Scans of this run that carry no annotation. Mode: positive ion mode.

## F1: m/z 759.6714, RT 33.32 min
701.6360 Th, 100
683.6342 Th, 43
665.6320 Th, 30
702.3577 Th, 4

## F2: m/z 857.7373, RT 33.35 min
165.0908 Th, 100
441.3722 Th, 55
179.1065 Th, 42
175.0751 Th, 27
443.3876 Th, 16
177.0909 Th, 14
151.0752 Th, 13
591.4400 Th, 12
189.0908 Th, 9
219.1375 Th, 7

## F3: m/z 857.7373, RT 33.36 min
441.3758 Th, 100
591.4341 Th, 87
443.4034 Th, 20
593.4996 Th, 11
839.7238 Th, 9
429.3287 Th, 4
415.4523 Th, 3
417.2905 Th, 3
577.4822 Th, 3
179.1048 Th, 3

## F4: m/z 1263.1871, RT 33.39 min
1245.2406 Th, 100
1246.1483 Th, 27
1205.4600 Th, 13
1226.9254 Th, 10
996.8633 Th, 9
926.9354 Th, 8
849.4192 Th, 6
1231.3275 Th, 6
1219.0084 Th, 6
1233.0635 Th, 5

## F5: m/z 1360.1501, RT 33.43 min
857.8164 Th, 100
855.7580 Th, 79
1302.3309 Th, 44
873.8099 Th, 43
1342.2921 Th, 28
1301.7302 Th, 20
857.1979 Th, 17
1341.5652 Th, 11
441.4253 Th, 8
591.5789 Th, 7

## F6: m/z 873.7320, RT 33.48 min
855.7245 Th, 100
856.8161 Th, 23
805.4072 Th, 20
591.4125 Th, 18
607.4399 Th, 17
441.3771 Th, 7
589.4596 Th, 7
719.3345 Th, 5
837.7104 Th, 5
439.4088 Th, 5

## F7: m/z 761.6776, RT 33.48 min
761.6821 Th, 100
667.6033 Th, 31
184.0727 Th, 19
402.3555 Th, 16
403.3584 Th, 11
385.3272 Th, 9
401.3539 Th, 9
386.3310 Th, 6
384.3268 Th, 5
495.3434 Th, 5

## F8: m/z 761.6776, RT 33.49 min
703.6652 Th, 100
685.6689 Th, 43
667.6708 Th, 27
702.6770 Th, 23
666.8303 Th, 9
743.6326 Th, 8
684.6793 Th, 8
743.0142 Th, 2
701.7469 Th, 2
692.4315 Th, 2

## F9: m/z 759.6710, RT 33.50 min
384.3253 Th, 100
401.3515 Th, 76
665.5950 Th, 25
355.2971 Th, 6
486.7150 Th, 5
620.8182 Th, 5
199.0207 Th, 4
677.3719 Th, 3
129.8869 Th, 3
174.1960 Th, 3

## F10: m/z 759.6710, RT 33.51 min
701.6038 Th, 100
683.6161 Th, 42
665.5835 Th, 31
702.4354 Th, 3

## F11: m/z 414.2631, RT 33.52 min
396.3000 Th, 100
397.2964 Th, 55
395.4400 Th, 41
216.0122 Th, 16
355.2824 Th, 4
109.1017 Th, 4
283.2513 Th, 3
255.2599 Th, 3
297.3260 Th, 2
241.2077 Th, 2

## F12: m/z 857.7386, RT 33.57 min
165.0907 Th, 100
441.3719 Th, 48
179.1063 Th, 44
175.0750 Th, 29
177.0907 Th, 15
443.3876 Th, 14
151.0751 Th, 14
591.4395 Th, 11
189.0909 Th, 8
205.1218 Th, 7

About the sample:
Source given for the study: soil microbial community
MS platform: LTQ Orbitrap Velos Pro
Method: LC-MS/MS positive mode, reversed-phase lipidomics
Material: arid grassland soil
Time: 10 min after wet-up
Treatment: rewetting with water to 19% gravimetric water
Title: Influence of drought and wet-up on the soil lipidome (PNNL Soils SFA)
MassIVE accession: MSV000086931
